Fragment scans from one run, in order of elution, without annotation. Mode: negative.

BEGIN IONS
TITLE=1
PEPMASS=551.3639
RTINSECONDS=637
126.9051 19
533.3527 100
534.3565 74
534.4205 15
END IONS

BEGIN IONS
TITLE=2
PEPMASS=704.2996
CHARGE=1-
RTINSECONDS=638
256.2615 9
303.9875 8
312.2928 46
313.2884 13
641.5762 20
642.5723 100
643.5760 69
644.5684 14
645.5146 8
669.5775 8
END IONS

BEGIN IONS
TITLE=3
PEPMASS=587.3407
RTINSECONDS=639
112.9849 10
255.2307 48
256.2369 17
533.3529 100
534.3559 35
535.3513 11
END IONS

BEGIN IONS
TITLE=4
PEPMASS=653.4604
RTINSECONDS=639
118.9918 47
162.9830 87
312.2926 100
352.2888 35
617.4853 33
END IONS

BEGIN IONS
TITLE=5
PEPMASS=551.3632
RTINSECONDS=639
533.3284 20
533.3541 99
534.3475 100
535.3593 23
END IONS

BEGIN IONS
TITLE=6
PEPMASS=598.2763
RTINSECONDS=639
533.3518 100
534.3521 58
535.3543 17
536.3586 12
578.2758 5
END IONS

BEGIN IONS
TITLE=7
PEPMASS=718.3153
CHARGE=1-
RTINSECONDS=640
312.2915 100
313.2950 24
END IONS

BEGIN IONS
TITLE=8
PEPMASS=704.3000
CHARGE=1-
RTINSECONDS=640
180.8701 7
227.1961 6
312.2901 64
312.8121 6
515.2834 7
598.2704 6
641.5713 14
642.5438 8
642.5753 100
643.5786 28
644.5726 10
645.5740 6
661.5664 7
702.5386 8
END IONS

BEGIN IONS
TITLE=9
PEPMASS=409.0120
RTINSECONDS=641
389.2539 100
390.2601 70
391.2619 41
END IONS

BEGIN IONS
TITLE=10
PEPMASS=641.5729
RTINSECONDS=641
312.2902 49
641.5720 100
END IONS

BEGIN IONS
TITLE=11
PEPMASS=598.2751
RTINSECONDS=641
194.0012 5
269.2486 7
282.9686 6
533.3528 100
533.3911 6
534.3566 46
535.3536 14
END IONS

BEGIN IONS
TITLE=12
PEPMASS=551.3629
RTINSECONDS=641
533.3530 100
534.3603 43
535.3553 22
END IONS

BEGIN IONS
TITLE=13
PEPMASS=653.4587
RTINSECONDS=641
139.0202 39
162.9826 55
312.2897 100
484.3001 46
END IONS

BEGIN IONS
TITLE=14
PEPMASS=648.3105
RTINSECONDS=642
112.9858 74
590.5182 100
END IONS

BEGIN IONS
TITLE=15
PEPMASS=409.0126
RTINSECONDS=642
389.2620 50
390.2592 100
407.2667 46
END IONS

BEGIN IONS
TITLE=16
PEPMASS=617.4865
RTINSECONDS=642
363.1852 99
364.1909 24
365.1830 11
531.3724 100
532.3717 30
533.3672 13
601.4526 85
602.4578 45
617.4822 37
END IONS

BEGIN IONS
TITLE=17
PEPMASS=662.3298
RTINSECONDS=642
363.1855 42
531.3433 11
531.3743 35
532.3812 16
601.4525 49
602.4577 20
617.4858 100
618.4832 23
END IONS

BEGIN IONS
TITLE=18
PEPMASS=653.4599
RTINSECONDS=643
112.9861 53
126.9055 15
139.0212 15
145.0271 11
155.9161 14
162.9804 11
204.9922 11
312.2914 100
313.2934 18
363.1824 11
484.3027 13
531.3682 14
END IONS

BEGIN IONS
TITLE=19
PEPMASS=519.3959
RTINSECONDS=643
473.3870 100
474.3658 7
474.3871 46
475.3919 10
END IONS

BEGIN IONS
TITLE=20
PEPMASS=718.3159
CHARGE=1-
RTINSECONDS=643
312.2912 100
313.2949 24
END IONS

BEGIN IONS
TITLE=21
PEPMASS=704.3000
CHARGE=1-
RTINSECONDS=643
126.9061 16
298.2726 9
300.2473 9
312.2916 100
313.2939 36
328.2910 9
373.8404 8
641.5746 21
642.5718 74
642.6093 10
643.5728 43
644.5737 13
645.5721 10
END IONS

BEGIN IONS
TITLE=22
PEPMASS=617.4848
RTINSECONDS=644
363.1850 100
364.1872 29
365.1833 10
531.3711 80
532.3593 14
532.3766 36
601.4521 84
602.4544 27
603.4539 13
617.4841 26
END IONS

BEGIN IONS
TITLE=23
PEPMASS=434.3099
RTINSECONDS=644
195.0474 100
312.2930 98
END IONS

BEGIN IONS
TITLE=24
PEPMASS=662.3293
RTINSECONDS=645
191.0345 15
363.1827 47
531.3733 59
532.3769 14
601.4461 21
602.4603 34
617.4828 100
618.4933 37
619.4864 13
END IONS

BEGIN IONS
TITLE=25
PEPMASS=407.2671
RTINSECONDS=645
312.2914 19
389.2532 100
390.2547 19
391.2372 21
407.2654 26
END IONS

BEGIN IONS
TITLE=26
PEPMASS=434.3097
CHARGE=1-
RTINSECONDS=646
126.9041 54
139.0221 100
312.2821 56
312.2937 68
END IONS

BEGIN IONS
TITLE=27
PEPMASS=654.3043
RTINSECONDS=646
112.9857 82
118.9911 8
139.0218 37
162.9824 7
312.2908 100
313.2936 16
434.2984 6
485.3119 4
END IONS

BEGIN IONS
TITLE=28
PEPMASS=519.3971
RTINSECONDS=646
423.4230 6
473.3849 100
474.3882 37
475.3910 6
END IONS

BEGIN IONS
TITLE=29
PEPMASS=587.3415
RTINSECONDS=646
112.9852 35
255.2344 46
256.2354 18
509.2660 15
533.3514 100
534.3569 77
END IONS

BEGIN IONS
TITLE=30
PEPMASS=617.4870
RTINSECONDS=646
254.1787 14
363.1858 88
364.1882 31
365.1829 10
531.3748 74
532.3768 33
533.3795 11
601.4224 12
601.4511 100
602.4551 54
603.4460 15
617.4805 40
END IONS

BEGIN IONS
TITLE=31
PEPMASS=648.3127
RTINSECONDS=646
425.1382 100
END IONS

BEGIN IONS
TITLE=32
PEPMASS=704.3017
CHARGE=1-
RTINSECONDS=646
312.2926 98
313.2941 24
315.2205 10
641.5742 27
642.5743 100
643.5756 59
644.5751 21
END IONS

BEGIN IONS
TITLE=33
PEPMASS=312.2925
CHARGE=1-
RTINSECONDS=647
264.2712 43
312.2920 100
END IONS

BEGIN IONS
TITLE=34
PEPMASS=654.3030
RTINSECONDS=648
112.9860 45
118.9919 44
139.0219 33
162.9827 95
189.0172 6
284.2625 4
312.2911 100
313.2959 18
434.3081 5
END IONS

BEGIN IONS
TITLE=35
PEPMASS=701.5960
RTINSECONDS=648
312.2931 5
313.2963 4
434.3120 5
641.5731 100
642.5779 41
643.5778 12
END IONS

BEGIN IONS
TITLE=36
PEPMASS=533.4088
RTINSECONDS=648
473.3858 100
474.3885 41
475.3868 6
END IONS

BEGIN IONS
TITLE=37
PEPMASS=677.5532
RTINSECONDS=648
126.9046 100
348.6572 23
617.4898 25
618.4719 25
END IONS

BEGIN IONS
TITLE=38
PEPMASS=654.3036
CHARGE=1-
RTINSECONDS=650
112.9860 7
118.9925 42
139.0209 7
162.9826 100
312.2912 64
313.2944 14
END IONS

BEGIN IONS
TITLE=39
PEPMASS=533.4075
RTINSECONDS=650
473.3856 100
474.3884 29
475.3852 7
END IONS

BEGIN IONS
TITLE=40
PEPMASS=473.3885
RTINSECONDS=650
212.8672 3
219.0900 8
387.2737 6
457.3535 6
473.3866 100
END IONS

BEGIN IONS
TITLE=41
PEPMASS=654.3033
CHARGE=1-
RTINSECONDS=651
112.9868 5
118.9927 50
139.0209 4
162.9819 100
312.2910 60
313.2973 4
END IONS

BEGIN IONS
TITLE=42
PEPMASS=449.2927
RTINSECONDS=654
161.1005 6
363.1853 100
364.1884 24
365.1818 10
433.2628 45
434.2656 18
435.2638 5
END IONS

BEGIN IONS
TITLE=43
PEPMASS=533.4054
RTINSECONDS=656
473.3853 100
474.3873 37
475.3890 9
END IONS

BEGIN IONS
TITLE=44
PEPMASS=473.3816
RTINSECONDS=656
143.1051 4
219.0885 15
387.2737 7
457.3531 13
473.3864 100
END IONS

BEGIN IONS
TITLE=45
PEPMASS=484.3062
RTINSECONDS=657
138.1015 100
END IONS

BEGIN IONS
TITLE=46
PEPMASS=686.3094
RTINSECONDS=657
312.2927 14
496.2813 12
626.5823 11
641.5738 100
642.5798 28
END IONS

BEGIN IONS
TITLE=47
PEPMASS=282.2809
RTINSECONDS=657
282.2550 75
282.2821 100
END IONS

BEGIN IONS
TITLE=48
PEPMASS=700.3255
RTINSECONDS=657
312.2926 17
641.5737 100
642.5780 38
END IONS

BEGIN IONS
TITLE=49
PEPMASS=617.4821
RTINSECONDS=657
363.1862 100
364.1881 20
365.1877 8
531.3724 73
532.3740 43
533.3706 17
572.3230 14
601.4552 71
602.4550 38
602.6696 9
603.4501 14
617.4810 36
END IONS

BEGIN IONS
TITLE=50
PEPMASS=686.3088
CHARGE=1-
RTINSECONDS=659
312.2900 20
357.2838 14
641.5720 100
642.5767 50
END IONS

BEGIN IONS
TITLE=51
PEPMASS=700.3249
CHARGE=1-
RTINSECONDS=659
304.9995 5
312.2921 24
313.2911 9
456.2667 5
476.2781 8
641.5712 100
642.5750 16
END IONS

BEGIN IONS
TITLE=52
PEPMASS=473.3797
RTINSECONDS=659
219.0892 14
387.2756 11
457.3517 4
458.3553 6
473.3861 100
END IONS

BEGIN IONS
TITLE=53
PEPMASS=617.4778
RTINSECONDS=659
363.1846 100
364.1655 9
364.1864 30
365.1778 9
531.3752 91
532.3817 29
533.3718 15
601.4250 14
601.4485 81
602.4487 35
603.4623 11
617.4814 49
END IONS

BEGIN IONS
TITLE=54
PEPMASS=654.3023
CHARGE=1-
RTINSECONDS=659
118.9929 5
145.0288 23
171.0065 7
189.0175 22
312.2913 100
313.2933 17
484.3064 34
485.3064 10
END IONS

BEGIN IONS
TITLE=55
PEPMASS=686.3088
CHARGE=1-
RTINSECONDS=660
312.2905 29
534.3532 12
536.3510 13
641.5737 100
642.2258 15
642.5796 48
END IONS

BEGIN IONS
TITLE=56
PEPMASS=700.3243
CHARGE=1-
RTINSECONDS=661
284.9962 4
305.0035 4
312.2893 28
313.2966 6
456.2701 4
476.2769 8
496.2814 8
641.5729 100
642.5757 23
643.5757 4
END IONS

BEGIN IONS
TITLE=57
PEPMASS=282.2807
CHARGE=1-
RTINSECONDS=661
281.2465 77
282.2821 100
END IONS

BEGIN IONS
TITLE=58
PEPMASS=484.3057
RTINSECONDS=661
116.0209 89
312.2907 100
END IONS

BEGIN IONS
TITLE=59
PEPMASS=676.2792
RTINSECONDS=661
126.9039 100
302.9893 35
617.4824 54
END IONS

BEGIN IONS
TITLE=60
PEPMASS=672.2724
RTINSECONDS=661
282.2807 100
283.2838 14
611.3321 5
END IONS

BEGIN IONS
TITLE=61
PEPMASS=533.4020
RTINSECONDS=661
473.3849 100
474.3871 33
475.3842 7
END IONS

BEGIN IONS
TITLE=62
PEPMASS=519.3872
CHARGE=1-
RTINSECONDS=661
329.2899 6
473.3862 100
474.3888 44
475.3781 5
END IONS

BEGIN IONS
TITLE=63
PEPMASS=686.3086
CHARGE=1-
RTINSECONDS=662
264.9902 9
297.2721 13
312.2897 27
313.2979 13
476.2714 15
626.5715 15
641.5757 100
642.5715 40
END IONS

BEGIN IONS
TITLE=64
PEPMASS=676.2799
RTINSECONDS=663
126.9058 100
284.2880 59
617.4869 68
END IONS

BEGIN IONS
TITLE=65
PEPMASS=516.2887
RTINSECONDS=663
219.0216 64
456.2715 90
469.4053 100
476.2764 81
END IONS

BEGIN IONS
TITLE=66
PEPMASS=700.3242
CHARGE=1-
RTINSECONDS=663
304.9987 4
312.2921 58
313.2939 15
456.2675 7
476.2744 13
496.2833 8
516.2910 7
641.5732 100
642.5764 34
643.5775 6
654.5909 4
END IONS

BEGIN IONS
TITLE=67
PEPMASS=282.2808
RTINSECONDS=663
181.0614 100
END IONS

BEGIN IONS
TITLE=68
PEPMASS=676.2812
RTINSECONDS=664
126.9052 100
284.2632 40
607.6603 34
END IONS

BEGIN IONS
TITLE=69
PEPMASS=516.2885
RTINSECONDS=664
473.3854 100
END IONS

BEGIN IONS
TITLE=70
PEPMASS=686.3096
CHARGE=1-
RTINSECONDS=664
178.9909 10
296.2581 11
312.2927 47
496.2795 15
641.5766 100
642.5771 34
END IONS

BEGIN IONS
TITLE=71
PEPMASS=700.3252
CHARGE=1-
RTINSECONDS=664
264.9921 8
312.2904 42
313.2943 12
314.2992 4
476.2747 12
496.2825 7
497.2899 4
516.2883 11
540.2700 5
641.5731 100
642.5725 30
654.6128 5
END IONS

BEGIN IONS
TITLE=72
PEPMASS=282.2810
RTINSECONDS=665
281.2478 100
282.2784 74
END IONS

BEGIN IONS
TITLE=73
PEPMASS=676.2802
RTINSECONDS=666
617.4849 100
END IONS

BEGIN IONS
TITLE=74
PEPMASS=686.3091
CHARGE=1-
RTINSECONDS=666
264.9880 12
312.2926 26
314.2982 13
496.2820 16
516.2864 13
626.5740 38
641.5710 100
642.5804 33
END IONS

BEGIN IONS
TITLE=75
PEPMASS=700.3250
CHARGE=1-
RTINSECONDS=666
305.0042 4
312.2928 34
313.2929 13
476.2745 9
496.2861 7
516.2882 5
540.2704 5
641.5739 100
642.5781 30
END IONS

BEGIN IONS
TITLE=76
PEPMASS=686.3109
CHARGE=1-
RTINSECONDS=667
284.9956 14
312.2900 29
313.2899 21
626.5723 16
641.5743 100
642.5762 53
END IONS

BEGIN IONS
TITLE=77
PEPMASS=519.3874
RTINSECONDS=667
473.3835 100
473.4417 4
474.3888 43
475.3866 9
END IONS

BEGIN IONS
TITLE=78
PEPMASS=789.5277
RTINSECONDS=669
126.9046 18
227.2010 84
228.2047 20
253.2186 83
254.2217 38
255.2321 66
256.2359 22
281.2489 100
282.2473 30
463.2918 40
491.3216 20
727.5399 29
787.6631 22
789.5330 50
END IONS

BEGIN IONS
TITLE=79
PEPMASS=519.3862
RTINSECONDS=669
408.1288 9
473.3850 100
474.3869 33
475.3865 11
475.4765 5
END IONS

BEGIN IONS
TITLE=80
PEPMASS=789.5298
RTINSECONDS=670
126.9060 37
227.2020 53
228.2063 30
253.2177 72
255.2333 68
256.2353 26
281.2496 100
282.2541 33
463.2903 49
489.3073 34
491.3257 31
727.5344 37
787.6747 28
789.5291 57
END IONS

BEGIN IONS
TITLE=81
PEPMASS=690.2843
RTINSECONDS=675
216.8324 28
284.2607 73
312.2924 26
326.2602 22
509.9180 21
642.5754 100
643.5652 26
644.5801 31
END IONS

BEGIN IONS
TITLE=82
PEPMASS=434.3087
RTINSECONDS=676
312.2911 100
END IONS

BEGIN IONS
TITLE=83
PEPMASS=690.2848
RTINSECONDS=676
172.8397 50
284.2599 76
312.2878 37
642.5694 100
643.5661 56
654.5751 31
END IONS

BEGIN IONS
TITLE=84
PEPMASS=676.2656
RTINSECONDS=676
268.2719 100
617.4965 98
END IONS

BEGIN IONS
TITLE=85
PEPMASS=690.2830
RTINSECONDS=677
214.8337 14
284.2593 100
285.2634 27
312.2875 14
642.5725 33
645.5166 13
END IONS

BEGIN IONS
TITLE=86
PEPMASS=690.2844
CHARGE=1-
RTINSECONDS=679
214.8365 11
216.8318 17
284.2612 100
285.2646 18
642.5716 29
643.5868 14
END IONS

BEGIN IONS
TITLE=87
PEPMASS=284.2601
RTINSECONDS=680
221.0676 100
284.2639 46
END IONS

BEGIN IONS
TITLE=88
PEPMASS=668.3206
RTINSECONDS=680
401.2139 60
468.2808 68
533.3469 100
620.4915 65
END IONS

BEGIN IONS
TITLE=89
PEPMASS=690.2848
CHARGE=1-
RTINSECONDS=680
284.2606 100
285.2633 16
642.5740 28
643.5692 12
END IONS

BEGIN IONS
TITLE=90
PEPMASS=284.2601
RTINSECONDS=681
221.0700 100
END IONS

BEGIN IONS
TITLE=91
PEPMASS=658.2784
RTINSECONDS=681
163.0460 95
612.3099 100
612.3388 88
END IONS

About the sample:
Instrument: Bruker timsTOF
Run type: blank
Title: Seasonal Signatures in Asparagopsis taxiformis (Rhodophyta) Holobiont: Linking Epiphytic Microbial Communities, Metabolite Profiles, and Bioactivity
Accession: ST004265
